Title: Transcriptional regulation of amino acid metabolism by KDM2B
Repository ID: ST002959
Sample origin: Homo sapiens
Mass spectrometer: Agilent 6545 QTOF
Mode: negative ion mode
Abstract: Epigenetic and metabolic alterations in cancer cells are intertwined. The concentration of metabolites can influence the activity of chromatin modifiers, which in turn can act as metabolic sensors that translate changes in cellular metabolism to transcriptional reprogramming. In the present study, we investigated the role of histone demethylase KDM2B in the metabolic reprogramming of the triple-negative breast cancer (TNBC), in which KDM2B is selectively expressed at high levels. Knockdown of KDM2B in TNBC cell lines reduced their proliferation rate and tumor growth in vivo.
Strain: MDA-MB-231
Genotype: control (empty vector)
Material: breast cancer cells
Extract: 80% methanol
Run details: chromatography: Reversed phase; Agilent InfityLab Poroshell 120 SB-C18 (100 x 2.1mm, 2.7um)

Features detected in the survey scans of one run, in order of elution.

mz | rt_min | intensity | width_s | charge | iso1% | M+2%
117.0179 | 1.54 | 1.6e5 | 8 | - | - | -
284.9101 | 1.54 | 1.5e5 | 4 | - | - | -
256.8763 | 1.54 | 1.5e5 | 9 | - | - | -
215.9912 | 1.54 | 1.5e5 | 3 | - | - | -
497.1032 | 1.54 | 1.4e5 | 5 | - | - | -
194.0579 | 1.54 | 1.3e5 | 4 | - | - | -
528.1379 | 1.54 | 1.2e5 | 4 | - | - | -
173.0556 | 1.54 | 1.1e5 | 3 | - | - | -
140.9116 | 1.54 | 1.1e5 | 8 | - | - | -
232.9439 | 1.54 | 1.1e5 | 9 | - | - | -
313.0180 | 1.54 | 1.0e5 | 3 | - | - | -
240.9286 | 1.54 | 9.9e4 | 5 | - | - | -
344.9139 | 1.54 | 8.5e4 | 4 | - | - | -
166.0266 | 1.54 | 8.1e4 | 3 | - | - | -
340.8720 | 1.54 | 7.8e4 | 4 | - | - | -
342.8688 | 1.54 | 7.3e4 | 4 | - | - | -
316.9479 | 1.54 | 6.4e4 | 7 | - | - | -
519.0837 | 1.54 | 5.3e4 | 4 | - | - | -
292.9424 | 1.54 | 5.2e4 | 4 | - | - | -
308.9161 | 1.54 | 4.6e4 | 4 | - | - | -
578.5157 | 1.54 | 4.5e4 | 5 | - | - | -
467.0909 | 1.54 | 4.2e4 | 3 | - | - | -
384.9345 | 1.54 | 4.1e4 | 5 | - | - | -
673.9931 | 1.54 | 4.0e4 | 4 | - | - | -
213.0012 | 1.55 | 1.6e5 | 4 | - | - | -
176.0361 | 1.55 | 1.4e5 | 4 | - | - | -
329.9844 | 1.55 | 1.3e5 | 4 | - | - | -
604.0708 | 1.55 | 7.6e4 | 7 | - | - | -
335.0004 | 1.55 | 7.5e4 | 3 | - | - | -
586.0598 | 1.55 | 7.3e4 | 5 | - | - | -
281.0544 | 1.55 | 5.7e4 | 6 | - | - | -
402.8729 | 1.55 | 4.7e4 | 3 | - | - | -
266.9053 | 1.55 | 4.7e4 | 8 | - | - | -
100.0074 | 1.55 | 4.4e4 | 8 | - | - | -
579.8887 | 1.56 | 9.2e4 | 4 | - | - | -
299.0373 | 1.56 | 9.0e4 | 5 | - | - | -
577.8907 | 1.56 | 7.7e4 | 4 | - | - | -
525.9719 | 1.56 | 7.5e4 | 4 | - | - | -
210.0433 | 1.56 | 7.1e4 | 4 | - | - | -
531.9578 | 1.56 | 6.7e4 | 4 | - | - | -
646.0347 | 1.56 | 6.7e4 | 4 | - | - | -
583.9300 | 1.56 | 5.8e4 | 4 | - | - | -
594.0014 | 1.56 | 5.0e4 | 3 | - | - | -
439.0967 | 1.56 | 4.5e4 | 4 | - | - | -
472.0021 | 1.57 | 3.7e5 | 4 | 1 | 16 | 29
382.0320 | 1.57 | 3.6e5 | 4 | - | - | -
514.0584 | 1.57 | 2.7e5 | 4 | 1 | 19 | -
519.9315 | 1.57 | 2.1e5 | 4 | - | - | -
523.9724 | 1.57 | 2.0e5 | 4 | - | - | -
521.9292 | 1.57 | 1.8e5 | 4 | - | - | -
773.0587 | 1.57 | 1.7e5 | 4 | - | - | -
536.0424 | 1.57 | 1.2e5 | 4 | - | - | -
539.9906 | 1.57 | 1.0e5 | 5 | - | - | -
795.0677 | 1.57 | 7.8e4 | 3 | 1 | 32 | -
581.9338 | 1.57 | 7.6e4 | 4 | - | - | -
750.0586 | 1.57 | 7.4e4 | 4 | - | - | -
610.0569 | 1.57 | 7.1e4 | 4 | - | - | -
392.0610 | 1.57 | 5.9e4 | 4 | - | - | -
831.0210 | 1.57 | 5.7e4 | 3 | - | - | -
477.9482 | 1.57 | 5.0e4 | 3 | - | - | -
641.8900 | 1.57 | 4.5e4 | 3 | - | - | -
480.0783 | 1.57 | 4.4e4 | 3 | - | - | -
772.0419 | 1.57 | 4.1e4 | 4 | - | - | -
559.9507 | 1.57 | 3.8e4 | 4 | - | - | -
336.0874 | 1.59 | 3.0e5 | 3 | - | - | -
683.1507 | 1.59 | 1.7e5 | 4 | 1 | 24 | -
875.0336 | 1.59 | 1.7e5 | 4 | 1 | 33 | -
853.0525 | 1.59 | 1.5e5 | 4 | 1 | 23 | -
897.0155 | 1.59 | 1.1e5 | 4 | - | - | -
501.9915 | 1.59 | 9.5e4 | 4 | - | - | -
503.9591 | 1.59 | 8.0e4 | 17 | - | - | -
434.0650 | 1.59 | 7.7e4 | 4 | - | - | -
705.1337 | 1.59 | 6.4e4 | 3 | - | - | -
576.9100 | 1.59 | 4.7e4 | 6 | - | - | -
205.8391 | 1.59 | 4.4e4 | 7 | - | - | -
309.0397 | 1.59 | 4.3e4 | 4 | - | - | -
416.0283 | 1.59 | 4.1e4 | 3 | - | - | -
162.8379 | 1.60 | 3.8e5 | 9 | - | - | -
160.8407 | 1.60 | 3.6e5 | 9 | - | - | -
197.8069 | 1.60 | 3.4e5 | 9 | - | - | -
142.9950 | 1.60 | 3.2e5 | 8 | - | - | -
195.8100 | 1.60 | 2.7e5 | 9 | - | - | -
180.9720 | 1.60 | 2.5e5 | 8 | - | - | -
170.9433 | 1.60 | 2.0e5 | 9 | - | - | -
199.8043 | 1.60 | 1.6e5 | 10 | - | - | -
394.0455 | 1.60 | 1.3e5 | 4 | - | - | -
245.0304 | 1.60 | 1.0e5 | 3 | - | - | -
170.0228 | 1.60 | 8.3e4 | 4 | - | - | -
142.0497 | 1.60 | 7.6e4 | 6 | - | - | -
219.0094 | 1.60 | 4.3e4 | 4 | - | - | -
223.0485 | 1.60 | 3.9e4 | 3 | - | - | -
410.0275 | 1.61 | 3.4e5 | 4 | 1 | 10 | -
248.0400 | 1.61 | 3.3e5 | 4 | - | - | -
384.0306 | 1.61 | 1.5e5 | 4 | - | - | -
173.0058 | 1.61 | 1.4e5 | 4 | - | - | -
164.8349 | 1.61 | 1.2e5 | 9 | - | - | -
604.9057 | 1.61 | 9.8e4 | 8 | - | - | -
189.0203 | 1.61 | 9.0e4 | 6 | - | - | -
709.1151 | 1.61 | 8.5e4 | 3 | - | - | -
166.0499 | 1.61 | 8.4e4 | 3 | - | - | -
548.0965 | 1.61 | 4.3e4 | 3 | - | - | -
388.0138 | 1.62 | 3.6e5 | 2 | - | - | -
176.0555 | 1.62 | 2.4e5 | 4 | - | - | -
835.0563 | 1.62 | 2.4e5 | 3 | 1 | 25 | -
680.1123 | 1.62 | 1.0e5 | 3 | - | - | -
935.1388 | 1.62 | 5.7e4 | 6 | - | - | -
244.0937 | 1.62 | 5.3e4 | 3 | - | - | -
360.0479 | 1.63 | 2.3e5 | 3 | - | - | -
206.0663 | 1.63 | 2.2e5 | 3 | - | - | -
733.1193 | 1.63 | 2.2e5 | 3 | - | - | -
964.2095 | 1.63 | 2.0e5 | 3 | 1 | 54 | -
325.0707 | 1.63 | 1.5e5 | 5 | - | - | -
432.4879 | 1.63 | 7.9e4 | 8 | - | - | -
374.0630 | 1.63 | 4.0e4 | 3 | - | - | -
931.2359 | 1.64 | 2.6e5 | 4 | 2 | 101 | -
667.1326 | 1.64 | 2.6e5 | 6 | 1 | 30 | -
392.0349 | 1.64 | 1.8e5 | 5 | - | - | -
651.1157 | 1.64 | 1.6e5 | 3 | - | - | -
749.1005 | 1.64 | 1.5e5 | 5 | - | - | -
260.0706 | 1.66 | 3.1e5 | 6 | - | - | -
370.0556 | 1.66 | 2.5e5 | 6 | - | - | -
866.6611 | 1.66 | 1.7e5 | 3 | 2 | 61 | -
321.0628 | 1.66 | 1.1e5 | 5 | - | - | -
538.1472 | 1.66 | 9.5e4 | 6 | - | - | -
1020.2031 | 1.66 | 8.4e4 | 4 | - | - | -
1018.2213 | 1.66 | 6.7e4 | 4 | - | - | -
292.0611 | 1.66 | 5.9e4 | 5 | - | - | -
629.1558 | 1.67 | 3.5e5 | 3 | 1 | 29 | -
320.0549 | 1.67 | 2.6e5 | 5 | - | - | -
1084.7758 | 1.67 | 2.4e5 | 3 | 2 | 104 | -
305.0874 | 1.67 | 2.0e5 | 6 | - | - | -
952.2357 | 1.67 | 1.9e5 | 3 | - | - | -
254.0776 | 1.67 | 1.7e5 | 6 | - | - | -
944.7150 | 1.67 | 1.6e5 | 3 | 2 | 124 | -
713.1172 | 1.67 | 1.1e5 | 3 | - | - | -
228.0983 | 1.67 | 1.1e5 | 6 | - | - | -
1109.7492 | 1.67 | 8.5e4 | 3 | - | - | -
937.2406 | 1.67 | 8.0e4 | 4 | - | - | -
337.0823 | 1.67 | 7.9e4 | 6 | - | - | -
595.1501 | 1.67 | 7.6e4 | 7 | - | - | -
1098.2577 | 1.68 | 2.3e5 | 3 | 2 | 117 | -
661.1464 | 1.68 | 1.6e5 | 4 | - | - | -
274.1050 | 1.68 | 1.4e5 | 5 | - | - | -
276.0653 | 1.68 | 9.6e4 | 5 | - | - | -
88.0390 | 1.68 | 9.1e4 | 4 | - | - | -
744.1288 | 1.68 | 8.9e4 | 6 | - | - | -
210.0878 | 1.68 | 8.5e4 | 5 | - | - | -
249.0549 | 1.69 | 1.5e5 | 5 | - | - | -
1122.7234 | 1.69 | 9.7e4 | 3 | - | - | -
156.0289 | 1.69 | 8.5e4 | 6 | - | - | -
204.0327 | 1.69 | 7.8e4 | 6 | - | - | -
262.0563 | 1.69 | 6.1e4 | 5 | - | - | -
991.1653 | 1.70 | 3.6e5 | 6 | 1 | 41 | 17
278.1248 | 1.70 | 2.2e5 | 10 | - | - | -
584.0464 | 1.70 | 2.0e5 | 5 | - | - | -
662.6039 | 1.70 | 1.8e5 | 3 | - | - | -
969.6847 | 1.70 | 1.8e5 | 3 | - | - | -
419.4454 | 1.70 | 1.7e5 | 5 | - | - | -
708.1089 | 1.70 | 1.7e5 | 6 | - | - | -
752.1336 | 1.70 | 1.4e5 | 4 | - | - | -
710.0793 | 1.70 | 1.3e5 | 8 | - | - | -
692.1126 | 1.70 | 1.1e5 | 5 | - | - | -
837.1494 | 1.70 | 1.0e5 | 3 | - | - | -
314.1009 | 1.70 | 8.8e4 | 8 | - | - | -
726.1189 | 1.70 | 8.6e4 | 4 | - | - | -
289.0688 | 1.70 | 7.1e4 | 6 | - | - | -
999.1956 | 1.70 | 6.7e4 | 5 | - | - | -
124.9997 | 1.71 | 3.0e5 | 6 | - | - | -
506.1551 | 1.71 | 2.5e5 | 5 | 1 | 30 | -
503.1071 | 1.71 | 1.7e5 | 4 | - | - | -
172.0288 | 1.71 | 1.5e5 | 7 | - | - | -
221.0470 | 1.71 | 6.0e4 | 3 | - | - | -
159.0459 | 1.72 | 2.6e5 | 3 | - | - | -
730.0902 | 1.72 | 2.1e5 | 6 | 1 | 32 | -
330.0541 | 1.72 | 2.0e5 | 4 | - | - | -
418.0904 | 1.72 | 1.8e5 | 5 | - | - | -
760.0804 | 1.72 | 1.6e5 | 7 | - | - | -
363.0980 | 1.72 | 1.5e5 | 6 | - | - | -
190.0394 | 1.72 | 1.2e5 | 7 | - | - | -
377.1137 | 1.72 | 1.1e5 | 4 | - | - | -
576.0302 | 1.72 | 1.0e5 | 4 | - | - | -
286.0544 | 1.72 | 9.4e4 | 3 | - | - | -
114.0230 | 1.72 | 9.3e4 | 3 | - | - | -
231.9990 | 1.72 | 7.2e4 | 3 | - | - | -
586.0304 | 1.72 | 6.9e4 | 7 | - | - | -
165.0393 | 1.72 | 5.5e4 | 6 | - | - | -
180.9899 | 1.72 | 5.2e4 | 3 | - | - | -
219.0311 | 1.72 | 4.8e4 | 21 | - | - | -
386.0165 | 1.74 | 3.7e5 | 5 | - | - | -
396.0462 | 1.74 | 2.7e5 | 5 | - | - | -
208.9825 | 1.74 | 2.6e5 | 6 | - | - | -
720.0605 | 1.74 | 2.1e5 | 4 | 1 | 25 | 37
189.0204 | 1.74 | 1.9e5 | 18 | - | - | -
269.0253 | 1.74 | 1.9e5 | 3 | - | - | -
388.0134 | 1.74 | 1.7e5 | 3 | - | - | -
410.1238 | 1.74 | 1.5e5 | 3 | - | - | -
126.9967 | 1.74 | 1.2e5 | 6 | - | - | -
440.0719 | 1.74 | 1.0e5 | 6 | - | - | -
648.9324 | 1.74 | 1.0e5 | 4 | - | - | -
588.0752 | 1.74 | 9.3e4 | 15 | - | - | -
679.1059 | 1.74 | 8.0e4 | 3 | - | - | -
215.0320 | 1.74 | 6.7e4 | 12 | - | - | -
253.0592 | 1.74 | 5.9e4 | 3 | - | - | -
782.0611 | 1.74 | 4.2e4 | 3 | - | - | -
244.0506 | 1.75 | 2.0e5 | 4 | - | - | -
164.0375 | 1.75 | 1.3e5 | 6 | - | - | -
474.1044 | 1.75 | 8.5e4 | 3 | - | - | -
876.1131 | 1.75 | 7.8e4 | 4 | - | - | -
448.0174 | 1.75 | 6.9e4 | 4 | - | - | -
542.0671 | 1.76 | 2.3e5 | 4 | 1 | 25 | -
256.0938 | 1.76 | 2.2e5 | 4 | - | - | -
854.1290 | 1.76 | 1.6e5 | 4 | 1 | 27 | -
204.9876 | 1.76 | 1.5e5 | 4 | - | - | -
443.0204 | 1.76 | 1.3e5 | 15 | - | - | -
231.0310 | 1.76 | 1.3e5 | 4 | - | - | -
413.0806 | 1.76 | 8.7e4 | 4 | - | - | -
884.0662 | 1.76 | 7.0e4 | 5 | - | - | -
315.0585 | 1.76 | 6.4e4 | 3 | - | - | -
422.9981 | 1.76 | 5.0e4 | 5 | - | - | -
566.0515 | 1.76 | 4.7e4 | 4 | - | - | -
529.9753 | 1.76 | 4.0e4 | 8 | - | - | -
564.0497 | 1.76 | 3.9e4 | 4 | - | - | -
408.0113 | 1.77 | 2.0e5 | 5 | - | - | -
359.0485 | 1.77 | 1.8e5 | 3 | - | - | -
368.9627 | 1.77 | 1.7e5 | 5 | - | - | -
291.0528 | 1.77 | 1.2e5 | 4 | - | - | -
224.9988 | 1.77 | 1.1e5 | 4 | - | - | -
325.0149 | 1.77 | 1.0e5 | 5 | - | - | -
628.0566 | 1.77 | 7.6e4 | 8 | - | - | -
381.0300 | 1.77 | 5.8e4 | 4 | - | - | -
549.9528 | 1.77 | 4.8e4 | 9 | - | - | -
618.0631 | 1.77 | 4.6e4 | 3 | - | - | -
310.9784 | 1.78 | 3.2e5 | 6 | - | - | -
427.0100 | 1.78 | 2.6e5 | 5 | 1 | 13 | -
280.9892 | 1.78 | 2.4e5 | 6 | - | - | -
332.9608 | 1.78 | 1.1e5 | 6 | - | - | -
306.9366 | 1.78 | 6.9e4 | 5 | - | - | -
619.0378 | 1.78 | 4.6e4 | 4 | - | - | -
286.9341 | 1.78 | 4.3e4 | 6 | - | - | -
290.9446 | 1.78 | 4.3e4 | 5 | - | - | -
279.9078 | 1.78 | 4.1e4 | 6 | - | - | -
213.0010 | 1.79 | 3.1e5 | 6 | - | - | -
216.0190 | 1.79 | 2.1e5 | 6 | - | - | -
364.0827 | 1.79 | 1.7e5 | 4 | 1 | 17 | -
275.0218 | 1.79 | 1.4e5 | 6 | - | - | -
203.0485 | 1.79 | 1.2e5 | 4 | - | - | -
338.9883 | 1.79 | 9.4e4 | 11 | - | - | -
448.9922 | 1.79 | 6.9e4 | 4 | - | - | -
380.1135 | 1.79 | 6.8e4 | 5 | - | - | -
390.9452 | 1.79 | 6.1e4 | 6 | - | - | -
104.0338 | 1.79 | 4.8e4 | 54 | - | - | -
289.9363 | 1.79 | 4.8e4 | 6 | - | - | -
184.9847 | 1.79 | 4.6e4 | 20 | - | - | -
263.0215 | 1.79 | 4.3e4 | 4 | - | - | -
296.9633 | 1.79 | 4.2e4 | 4 | - | - | -
122.0234 | 1.79 | 3.8e4 | 19 | - | - | -
198.9170 | 1.81 | 1.0e5 | 11 | - | - | -
342.0764 | 1.81 | 9.3e4 | 4 | - | - | -
293.0325 | 1.81 | 9.2e4 | 6 | - | - | -
261.0228 | 1.81 | 8.8e4 | 4 | - | - | -
347.1097 | 1.81 | 8.5e4 | 6 | - | - | -
328.9195 | 1.81 | 6.9e4 | 5 | - | - | -
424.9775 | 1.81 | 5.5e4 | 11 | - | - | -
150.8855 | 1.81 | 4.9e4 | 8 | - | - | -
330.9159 | 1.81 | 4.5e4 | 6 | - | - | -
308.9339 | 1.81 | 4.5e4 | 6 | - | - | -
274.0256 | 1.81 | 3.8e4 | 5 | - | - | -
243.0621 | 1.82 | 1.8e5 | 6 | - | - | -
529.1228 | 1.82 | 1.6e5 | 4 | 1 | 21 | -
603.9652 | 1.82 | 5.6e4 | 7 | - | - | -
625.9476 | 1.82 | 5.2e4 | 11 | - | - | -
80.9734 | 1.82 | 5.1e4 | 33 | - | - | -
164.9560 | 1.83 | 2.4e5 | 9 | - | - | -
434.1344 | 1.83 | 1.3e5 | 5 | 1 | 21 | -
295.0700 | 1.83 | 1.1e5 | 7 | - | - | -
113.9875 | 1.83 | 9.0e4 | 8 | - | - | -
180.9720 | 1.83 | 8.5e4 | 8 | - | - | -
234.8940 | 1.83 | 6.2e4 | 9 | - | - | -
154.9270 | 1.84 | 3.6e5 | 10 | - | - | -
302.0992 | 1.84 | 3.3e5 | 5 | - | - | -
289.0672 | 1.84 | 2.1e5 | 4 | - | - | -
162.8379 | 1.84 | 1.4e5 | 12 | - | - | -
660.1556 | 1.84 | 1.1e5 | 4 | 1 | 18 | -
604.9049 | 1.84 | 9.5e4 | 11 | 1 | 53 | -
231.0982 | 1.84 | 7.1e4 | 5 | - | - | -
682.1394 | 1.84 | 6.5e4 | 4 | 1 | 29 | -
170.9433 | 1.84 | 4.7e4 | 6 | - | - | -
164.8350 | 1.84 | 4.3e4 | 9 | - | - | -
215.8858 | 1.84 | 4.1e4 | 8 | - | - | -
499.9753 | 1.84 | 4.0e4 | 9 | - | - | -
137.0232 | 1.84 | 3.8e4 | 13 | - | - | -
204.0423 | 1.85 | 3.4e5 | 4 | - | - | -
142.9950 | 1.85 | 2.9e5 | 9 | - | - | -
150.0548 | 1.85 | 1.6e5 | 4 | - | - | -
160.8407 | 1.85 | 1.5e5 | 19 | - | - | -
206.0395 | 1.85 | 1.1e5 | 4 | - | - | -
503.9592 | 1.85 | 7.8e4 | 19 | - | - | -
213.8884 | 1.85 | 6.3e4 | 7 | - | - | -
166.0499 | 1.85 | 6.1e4 | 3 | - | - | -
576.9099 | 1.85 | 5.8e4 | 12 | - | - | -
585.9285 | 1.85 | 5.4e4 | 9 | - | - | -
228.0636 | 1.85 | 4.8e4 | 11 | - | - | -
152.8824 | 1.85 | 4.5e4 | 6 | - | - | -
594.8774 | 1.85 | 4.1e4 | 10 | - | - | -
526.0888 | 1.87 | 3.1e5 | 5 | 1 | 19 | 39
548.0707 | 1.87 | 1.5e5 | 4 | 1 | 21 | 43
558.0981 | 1.87 | 1.1e5 | 4 | 1 | 23 | -
646.0743 | 1.87 | 6.0e4 | 7 | - | - | -
232.0821 | 1.87 | 5.1e4 | 6 | - | - | -
231.9311 | 1.87 | 4.6e4 | 6 | - | - | -
154.0609 | 1.87 | 4.5e4 | 4 | - | - | -
500.1186 | 1.88 | 2.6e5 | 6 | 1 | 19 | -
566.1069 | 1.88 | 2.3e5 | 6 | 1 | 19 | -
358.0762 | 1.88 | 1.3e5 | 4 | - | - | -
504.1068 | 1.88 | 8.4e4 | 5 | - | - | -
513.5144 | 1.88 | 3.8e4 | 6 | - | - | -
348.0469 | 1.89 | 1.6e5 | 6 | - | - | -
310.0960 | 1.89 | 1.2e5 | 6 | - | - | -
755.0761 | 1.89 | 1.0e5 | 11 | - | - | -
131.0335 | 1.89 | 7.2e4 | 7 | - | - | -
326.0916 | 1.89 | 6.9e4 | 6 | - | - | -
937.2690 | 1.89 | 6.2e4 | 5 | 1 | 56 | -
350.0436 | 1.89 | 6.1e4 | 5 | - | - | -
438.1187 | 1.89 | 4.5e4 | 6 | - | - | -
288.1199 | 1.90 | 1.1e5 | 4 | - | - | -
388.0659 | 1.90 | 1.0e5 | 6 | - | - | -
379.1010 | 1.90 | 9.8e4 | 6 | - | - | -
243.9525 | 1.90 | 6.1e4 | 3 | - | - | -
421.1036 | 1.90 | 4.8e4 | 6 | - | - | -
619.1543 | 1.91 | 2.0e5 | 3 | - | - | -
240.0484 | 1.91 | 1.4e5 | 9 | - | - | -
200.0556 | 1.91 | 1.2e5 | 8 | - | - | -
98.9476 | 1.91 | 1.0e5 | 17 | - | - | -
891.2247 | 1.91 | 8.7e4 | 4 | - | - | -
600.0311 | 1.91 | 6.3e4 | 9 | - | - | -
190.0010 | 1.91 | 4.9e4 | 12 | - | - | -
680.1126 | 1.91 | 4.7e4 | 6 | - | - | -
441.1126 | 1.92 | 2.5e5 | 5 | - | - | -
133.0129 | 1.92 | 2.2e5 | 9 | - | - | -
543.9660 | 1.92 | 1.5e5 | 19 | - | - | -
542.0465 | 1.92 | 8.5e4 | 8 | - | - | -
227.9597 | 1.92 | 8.4e4 | 6 | - | - | -
358.1254 | 1.92 | 8.4e4 | 5 | - | - | -
342.0442 | 1.92 | 6.8e4 | 6 | - | - | -
211.9956 | 1.92 | 6.6e4 | 8 | - | - | -
641.1369 | 1.92 | 6.0e4 | 3 | - | - | -
286.8814 | 1.92 | 5.3e4 | 8 | - | - | -
617.0767 | 1.92 | 4.9e4 | 7 | - | - | -
593.0414 | 1.92 | 4.8e4 | 4 | - | - | -
568.9173 | 1.92 | 4.1e4 | 19 | - | - | -
172.0413 | 1.92 | 3.8e4 | 6 | - | - | -
337.0186 | 1.94 | 2.5e5 | 7 | - | - | -
292.8711 | 1.94 | 2.4e5 | 8 | - | - | -
347.0472 | 1.94 | 2.0e5 | 6 | - | - | -
126.0187 | 1.94 | 2.0e5 | 5 | - | - | -
186.9964 | 1.94 | 1.4e5 | 7 | - | - | -
419.1305 | 1.94 | 1.4e5 | 4 | - | - | -
399.0184 | 1.94 | 1.0e5 | 4 | - | - | -
657.0136 | 1.94 | 1.0e5 | 6 | - | - | -
377.0363 | 1.94 | 6.4e4 | 6 | - | - | -
330.0612 | 1.94 | 6.4e4 | 4 | - | - | -
352.9923 | 1.94 | 4.0e4 | 4 | - | - | -
311.1010 | 1.94 | 3.9e4 | 5 | - | - | -
255.9046 | 1.94 | 3.9e4 | 7 | - | - | -
589.0773 | 1.94 | 3.8e4 | 8 | - | - | -
295.0339 | 1.95 | 2.8e5 | 5 | 1 | 13 | -
176.0361 | 1.95 | 2.4e5 | 14 | - | - | -
554.1242 | 1.95 | 2.1e5 | 5 | 1 | 22 | -
581.1087 | 1.95 | 1.4e5 | 3 | - | - | -
245.0777 | 1.95 | 1.4e5 | 12 | - | - | -
207.0308 | 1.95 | 1.2e5 | 12 | - | - | -
440.0391 | 1.95 | 9.9e4 | 3 | - | - | -
357.0022 | 1.95 | 6.6e4 | 5 | - | - | -
82.0282 | 1.95 | 5.7e4 | 5 | - | - | -
446.0623 | 1.95 | 5.5e4 | 7 | - | - | -
178.0154 | 1.95 | 5.4e4 | 16 | - | - | -
688.9482 | 1.95 | 5.4e4 | 5 | - | - | -
268.9635 | 1.95 | 5.4e4 | 7 | - | - | -
124.0061 | 1.95 | 4.9e4 | 18 | - | - | -
439.0318 | 1.95 | 4.9e4 | 3 | - | - | -
244.1298 | 1.95 | 4.6e4 | 4 | - | - | -
532.4444 | 1.95 | 4.6e4 | 7 | - | - | -
231.0300 | 1.96 | 1.5e5 | 5 | - | - | -
201.8013 | 1.96 | 1.1e5 | 7 | - | - | -
205.0515 | 1.96 | 8.6e4 | 10 | - | - | -
218.0662 | 1.96 | 7.6e4 | 5 | - | - | -
687.9426 | 1.96 | 7.0e4 | 7 | - | - | -
678.9954 | 1.96 | 3.8e4 | 8 | - | - | -
137.0341 | 1.97 | 2.6e5 | 5 | - | - | -
327.9601 | 1.97 | 1.5e5 | 4 | - | - | -
595.0952 | 1.97 | 1.2e5 | 7 | - | - | -
201.9667 | 1.97 | 1.2e5 | 7 | - | - | -
115.0387 | 1.97 | 1.1e5 | 7 | - | - | -
339.0150 | 1.97 | 9.4e4 | 3 | - | - | -
242.0278 | 1.97 | 8.7e4 | 7 | - | - | -
100.0073 | 1.97 | 8.7e4 | 17 | - | - | -
163.0045 | 1.97 | 7.1e4 | 10 | - | - | -
213.0121 | 1.97 | 6.9e4 | 6 | - | - | -
435.1192 | 1.97 | 6.2e4 | 4 | - | - | -
457.1015 | 1.97 | 5.3e4 | 5 | - | - | -
